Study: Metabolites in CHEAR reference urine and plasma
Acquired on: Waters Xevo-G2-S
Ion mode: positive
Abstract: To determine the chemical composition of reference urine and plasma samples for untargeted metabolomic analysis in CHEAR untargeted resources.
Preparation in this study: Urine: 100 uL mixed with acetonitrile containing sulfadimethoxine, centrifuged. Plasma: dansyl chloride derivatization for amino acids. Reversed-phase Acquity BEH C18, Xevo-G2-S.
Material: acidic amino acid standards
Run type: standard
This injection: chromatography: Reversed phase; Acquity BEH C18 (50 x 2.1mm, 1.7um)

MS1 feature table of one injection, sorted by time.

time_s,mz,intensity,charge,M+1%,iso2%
395,301.071,4.8e2,-,-,-
395,125.963,4.0e2,-,-,-
395,171.963,3.2e2,-,-,-
396,390.062,7.6e2,-,-,-
396,217.108,6.3e2,-,-,-
396,144.964,4.9e2,-,-,-
396,388.038,4.5e2,-,-,-
396,110.995,3.6e2,-,-,-
397,273.033,1.2e3,-,-,-
397,144.997,6.2e2,-,-,-
397,282.905,6.1e2,-,-,-
397,304.297,5.1e2,-,-,-
397,271.998,4.9e2,-,-,-
397,349.182,4.4e2,-,-,-
397,222.117,3.5e2,-,-,-
398,238.048,1.5e3,-,-,-
398,258.883,9.3e2,-,-,-
398,149.081,6.6e2,-,-,-
398,156.085,6.5e2,-,-,-
398,115.060,4.7e2,-,-,-
398,332.038,3.5e2,-,-,-
398,171.991,2.7e2,-,-,-
399,578.274,1.6e3,-,-,-
399,288.034,1.1e3,-,-,-
399,143.980,7.2e2,-,-,-
399,183.998,5.7e2,-,-,-
399,556.129,4.3e2,-,-,-
399,305.156,3.2e2,-,-,-
399,274.284,3.1e2,-,-,-
400,268.068,7.3e2,-,-,-
400,111.538,3.8e2,-,-,-
401,90.526,1.5e3,-,-,-
401,99.513,1.5e3,-,-,-
401,140.991,1.4e3,-,-,-
401,391.078,6.6e2,-,-,-
401,288.920,6.3e2,-,-,-
401,128.058,6.2e2,-,-,-
401,184.016,6.2e2,-,-,-
401,184.965,5.9e2,-,-,-
401,259.151,5.4e2,-,-,-
401,451.206,3.9e2,-,-,-
401,129.979,3.8e2,-,-,-
401,1133.550,3.7e2,-,-,-
402,176.953,1.6e3,-,-,-
402,436.041,1.5e3,-,-,-
402,146.981,1.5e3,-,-,-
402,436.025,1.2e3,-,-,-
402,443.199,1.2e3,-,-,-
402,274.270,6.8e2,-,-,-
402,528.023,5.3e2,-,-,-
402,243.917,5.1e2,-,-,-
402,98.512,4.8e2,-,-,-
402,258.900,4.5e2,-,-,-
402,107.063,4.3e2,-,-,-
402,224.127,4.2e2,-,-,-
402,273.917,2.9e2,-,-,-
403,501.112,8.4e2,-,-,-
403,143.974,7.5e2,-,-,-
403,125.967,6.8e2,-,-,-
403,1133.513,6.5e2,-,-,-
403,193.045,6.1e2,-,-,-
403,556.165,6.1e2,-,-,-
403,279.063,5.3e2,-,-,-
403,158.001,4.7e2,-,-,-
403,187.098,4.2e2,-,-,-
403,391.088,3.1e2,-,-,-
404,111.522,1.3e3,-,-,-
404,1113.574,9.6e2,-,-,-
404,356.087,8.3e2,-,-,-
404,286.883,7.9e2,-,-,-
404,143.985,7.7e2,-,-,-
404,90.511,6.2e2,-,-,-
404,174.088,5.9e2,-,-,-
404,575.250,5.5e2,-,-,-
404,287.895,3.3e2,-,-,-
404,331.877,3.3e2,-,-,-
406,267.941,7.0e2,-,-,-
406,556.145,5.1e2,-,-,-
406,84.960,4.4e2,-,-,-
406,186.017,4.0e2,-,-,-
406,105.955,3.6e2,-,-,-
407,372.067,1.7e3,-,-,-
407,243.136,1.2e3,-,-,-
407,368.060,1.2e3,-,-,-
407,102.532,7.7e2,-,-,-
407,392.032,7.3e2,-,-,-
407,123.050,6.8e2,-,-,-
407,195.996,6.4e2,-,-,-
407,138.989,5.7e2,-,-,-
407,181.993,5.1e2,-,-,-
407,146.988,4.7e2,-,-,-
407,243.886,3.5e2,-,-,-
407,215.124,3.3e2,-,-,-
407,187.958,3.2e2,-,-,-
408,373.079,1.1e3,-,-,-
408,280.108,8.5e2,-,-,-
408,159.968,6.7e2,-,-,-
408,170.100,6.6e2,-,-,-
408,175.038,4.1e2,-,-,-
408,392.049,3.7e2,-,-,-
408,228.197,3.4e2,-,-,-
409,146.984,9.4e2,-,-,-
409,103.956,9.0e2,-,-,-
409,196.521,8.1e2,-,-,-
409,413.098,7.2e2,-,-,-
409,142.983,5.8e2,-,-,-
409,158.095,4.8e2,-,-,-
409,96.960,3.7e2,-,-,-
409,788.601,3.3e2,-,-,-
409,231.116,2.8e2,-,-,-
410,236.074,9.1e2,-,-,-
410,81.522,8.9e2,-,-,-
410,196.026,5.9e2,-,-,-
410,100.511,5.6e2,-,-,-
410,471.993,4.5e2,-,-,-
410,195.547,4.1e2,-,-,-
410,350.967,4.0e2,-,-,-
411,1112.604,1.4e3,-,-,-
411,133.064,1.3e3,-,-,-
411,350.991,1.2e3,-,-,-
411,273.026,1.2e3,-,-,-
411,579.264,1.0e3,-,-,-
411,184.039,9.8e2,-,-,-
411,113.017,8.2e2,-,-,-
411,226.910,4.8e2,-,-,-
411,139.963,4.7e2,-,-,-
411,301.071,4.1e2,-,-,-
411,251.069,3.9e2,-,-,-
412,186.983,1.6e3,-,-,-
412,284.917,1.5e3,-,-,-
412,140.994,1.3e3,-,-,-
412,132.532,1.1e3,-,-,-
412,557.224,1.1e3,-,-,-
412,109.522,6.4e2,-,-,-
412,194.524,4.7e2,-,-,-
413,171.148,1.2e3,-,-,-
413,186.537,1.2e3,-,-,-
413,290.016,6.6e2,-,-,-
414,280.094,1.2e3,-,-,-
414,111.004,1.1e3,-,-,-
415,787.622,7.8e2,-,-,-
415,787.593,7.6e2,-,-,-
416,255.947,1.6e3,-,-,-
416,99.012,1.6e3,-,-,-
416,74.015,1.5e3,-,-,-
416,492.040,1.3e3,-,-,-
416,114.033,1.1e3,-,-,-
416,97.992,9.9e2,-,-,-
416,279.067,9.1e2,-,-,-
416,306.888,5.4e2,-,-,-
417,492.028,1.7e3,-,-,-
417,86.016,1.3e3,-,-,-
417,143.074,1.2e3,-,-,-
417,221.052,7.2e2,-,-,-
417,788.630,6.6e2,-,-,-
417,173.111,5.7e2,-,-,-
418,271.760,1.5e3,-,-,-
418,142.058,1.5e3,-,-,-
418,256.922,1.2e3,-,-,-
418,98.015,9.4e2,-,-,-
418,274.263,5.7e2,-,-,-
418,811.660,5.5e2,-,-,-
419,270.911,1.5e3,-,-,-
419,1112.512,1.3e3,-,-,-
419,203.034,1.3e3,-,-,-
419,254.071,8.4e2,-,-,-
420,271.257,6.7e2,-,-,-
421,556.187,1.2e3,-,-,-
421,131.540,1.0e3,-,-,-
421,256.933,8.7e2,-,-,-
421,337.108,7.7e2,-,-,-
421,272.917,4.4e2,-,-,-
423,259.148,7.1e2,-,-,-
424,335.118,1.6e3,-,-,-
424,273.966,7.0e2,-,-,-
425,373.289,1.3e3,-,-,-
425,379.304,1.3e3,-,-,-
425,173.077,1.1e3,-,-,-
425,164.015,8.9e2,-,-,-
425,273.171,7.8e2,-,-,-
425,133.060,7.3e2,-,-,-
425,108.069,7.2e2,-,-,-
425,231.120,6.4e2,-,-,-
425,557.212,5.4e2,-,-,-
426,191.004,5.7e2,-,-,-
426,158.093,5.1e2,-,-,-
426,201.105,4.6e2,-,-,-
427,178.117,1.5e3,-,-,-
427,144.081,7.8e2,-,-,-
427,253.081,7.6e2,-,-,-
427,126.037,7.3e2,-,-,-
427,261.130,5.9e2,-,-,-
427,171.959,4.6e2,-,-,-
428,415.206,8.5e2,-,-,-
428,788.590,6.9e2,-,-,-
428,523.090,6.3e2,-,-,-
428,167.077,4.0e2,-,-,-
429,280.089,1.2e3,-,-,-
429,280.108,9.9e2,-,-,-
429,502.130,9.5e2,-,-,-
429,503.111,8.0e2,-,-,-
429,812.617,6.9e2,-,-,-
429,105.955,6.3e2,-,-,-
429,165.995,5.4e2,-,-,-
429,556.170,5.3e2,-,-,-
429,332.026,5.1e2,-,-,-
429,91.053,3.8e2,-,-,-
429,251.053,3.5e2,-,-,-
430,539.034,1.2e3,-,-,-
430,557.222,1.1e3,-,-,-
430,194.052,8.7e2,-,-,-
430,243.921,7.4e2,-,-,-
430,90.509,6.1e2,-,-,-
430,108.072,5.1e2,-,-,-
431,254.062,9.6e2,-,-,-
431,109.519,7.2e2,-,-,-
431,122.532,7.0e2,-,-,-
431,181.990,5.6e2,-,-,-
431,132.037,5.0e2,-,-,-
431,255.946,4.8e2,-,-,-
432,501.089,1.4e3,-,-,-
432,132.532,1.4e3,-,-,-
432,269.871,1.2e3,-,-,-
432,539.061,1.1e3,-,-,-
432,296.039,9.8e2,-,-,-
432,169.082,8.0e2,-,-,-
432,178.951,6.5e2,-,-,-
432,270.922,6.3e2,-,-,-
432,785.640,6.2e2,-,-,-
432,174.097,5.7e2,-,-,-
432,201.976,5.6e2,-,-,-
432,140.043,4.7e2,-,-,-
433,140.997,1.5e3,-,-,-
433,1111.467,8.5e2,-,-,-
433,146.988,7.7e2,-,-,-
433,368.420,7.5e2,-,-,-
433,558.309,7.4e2,-,-,-
433,141.967,7.0e2,-,-,-
433,459.337,6.5e2,-,-,-
433,142.983,6.5e2,-,-,-
433,269.831,6.2e2,-,-,-
433,575.250,5.9e2,-,-,-
433,139.965,5.9e2,-,-,-
433,286.884,5.5e2,-,-,-
434,459.316,1.5e3,-,-,-
434,146.059,6.1e2,-,-,-
434,110.996,5.7e2,-,-,-
434,179.126,4.8e2,-,-,-
435,259.001,8.7e2,-,-,-
435,579.247,8.1e2,-,-,-
435,236.077,7.8e2,-,-,-
435,245.145,7.4e2,-,-,-
435,297.612,6.2e2,-,-,-
436,312.268,1.4e3,-,-,-
436,229.142,7.8e2,-,-,-
436,310.320,6.7e2,-,-,-
436,286.891,5.9e2,-,-,-
436,284.332,5.7e2,-,-,-
436,102.019,5.7e2,-,-,-
436,1113.522,5.0e2,-,-,-
437,296.033,1.2e3,-,-,-
437,157.081,1.2e3,-,-,-
437,786.645,1.2e3,-,-,-
437,301.078,1.1e3,-,-,-
437,201.110,1.1e3,-,-,-
437,192.060,9.1e2,-,-,-
437,217.111,6.3e2,-,-,-
438,332.338,1.0e3,-,-,-
438,90.527,8.4e2,-,-,-
438,127.056,8.1e2,-,-,-
438,105.955,6.5e2,-,-,-
439,331.224,1.4e3,-,-,-
439,546.425,1.3e3,-,-,-
439,459.426,1.1e3,-,-,-
439,225.921,1.1e3,-,-,-
439,217.097,8.8e2,-,-,-
439,111.040,6.1e2,-,-,-
439,808.565,6.0e2,-,-,-
439,273.164,5.9e2,-,-,-
439,215.125,5.6e2,-,-,-
439,124.086,5.0e2,-,-,-
440,143.997,1.6e3,-,-,-
440,141.959,1.5e3,-,-,-
440,776.610,1.5e3,-,-,-
440,502.391,1.2e3,-,-,-
440,269.918,8.8e2,-,-,-
440,458.374,6.8e2,-,-,-
440,266.951,6.7e2,-,-,-
440,123.054,6.4e2,-,-,-
440,421.238,5.9e2,-,-,-
440,111.515,5.2e2,-,-,-
440,301.068,5.2e2,-,-,-
441,81.521,1.0e3,-,-,-
441,256.915,8.7e2,-,-,-
441,143.960,8.4e2,-,-,-
441,100.510,7.4e2,-,-,-
441,141.059,7.4e2,-,-,-
441,250.182,6.7e2,-,-,-
441,195.993,5.4e2,-,-,-
441,149.088,5.2e2,-,-,-
441,259.141,4.8e2,-,-,-
442,201.105,6.0e2,-,-,-
443,556.354,1.2e3,-,-,-
443,269.908,1.0e3,-,-,-
443,760.582,8.8e2,-,-,-
443,285.908,8.2e2,-,-,-
443,786.546,7.4e2,-,-,-
443,356.845,5.8e2,-,-,-
443,169.089,3.7e2,-,-,-
444,788.619,9.9e2,-,-,-
444,259.154,8.7e2,-,-,-
445,497.424,1.6e3,-,-,-
445,476.007,1.6e3,-,-,-
445,1112.574,1.6e3,-,-,-
445,245.132,1.3e3,-,-,-
445,475.015,1.0e3,-,-,-
445,384.386,9.8e2,-,-,-
445,173.077,9.5e2,-,-,-
445,188.106,5.6e2,-,-,-
446,186.984,1.5e3,-,-,-
446,133.070,1.1e3,-,-,-
446,273.171,7.6e2,-,-,-
446,556.167,6.8e2,-,-,-
446,178.954,4.4e2,-,-,-
448,217.106,1.4e3,-,-,-
448,143.999,1.4e3,-,-,-
448,579.271,1.4e3,-,-,-
448,250.176,1.1e3,-,-,-
448,634.623,1.0e3,-,-,-
448,162.024,9.3e2,-,-,-
448,228.195,7.7e2,-,-,-
448,286.897,7.4e2,-,-,-
448,158.099,7.4e2,-,-,-
448,140.965,5.9e2,-,-,-
448,526.434,3.9e2,-,-,-
449,620.148,1.3e3,-,-,-
449,808.580,1.1e3,-,-,-
449,165.992,8.5e2,-,-,-
449,186.952,8.0e2,-,-,-
449,131.521,7.1e2,-,-,-
449,812.612,6.6e2,-,-,-
449,182.961,6.0e2,-,-,-
449,146.058,4.7e2,-,-,-
449,412.776,4.6e2,-,-,-
450,376.314,1.3e3,-,-,-
450,474.364,1.1e3,-,-,-
450,142.987,9.4e2,-,-,-
450,112.519,9.0e2,-,-,-
450,254.064,7.9e2,-,-,-
450,261.131,6.3e2,-,-,-
450,243.922,5.9e2,-,-,-
450,290.025,4.3e2,-,-,-
450,400.251,4.0e2,-,-,-
451,399.318,1.1e3,-,-,-
451,109.523,9.7e2,-,-,-
451,297.622,7.7e2,-,-,-
451,812.638,7.6e2,-,-,-
451,165.987,7.2e2,-,-,-
451,145.984,6.9e2,-,-,-
452,99.513,1.5e3,-,-,-
452,1113.571,9.9e2,-,-,-
452,182.989,9.8e2,-,-,-
452,111.517,8.7e2,-,-,-
452,195.527,7.6e2,-,-,-
453,286.908,1.4e3,-,-,-
453,258.014,1.2e3,-,-,-
453,578.372,1.2e3,-,-,-
453,273.166,1.1e3,-,-,-
453,130.160,6.0e2,-,-,-
453,557.197,5.5e2,-,-,-
453,140.962,5.4e2,-,-,-
454,259.150,1.4e3,-,-,-
454,356.348,1.2e3,-,-,-
454,256.026,1.1e3,-,-,-
454,812.669,1.1e3,-,-,-
454,113.017,9.4e2,-,-,-
454,158.091,8.9e2,-,-,-
454,149.083,8.5e2,-,-,-
454,193.056,7.3e2,-,-,-
454,187.090,5.9e2,-,-,-
455,473.397,1.5e3,-,-,-
455,1112.605,1.1e3,-,-,-
455,274.273,9.5e2,-,-,-
455,151.012,7.6e2,-,-,-
455,558.258,7.0e2,-,-,-
455,143.957,5.7e2,-,-,-
455,378.350,5.6e2,-,-,-
456,296.033,1.4e3,-,-,-
456,634.608,1.3e3,-,-,-
456,143.980,1.0e3,-,-,-
456,446.395,9.3e2,-,-,-
456,399.263,8.3e2,-,-,-
456,268.057,7.0e2,-,-,-
456,130.065,6.4e2,-,-,-
456,199.180,5.9e2,-,-,-
457,245.141,1.6e3,-,-,-
457,170.095,1.4e3,-,-,-
457,269.920,8.8e2,-,-,-
457,813.605,7.4e2,-,-,-
457,124.087,6.7e2,-,-,-
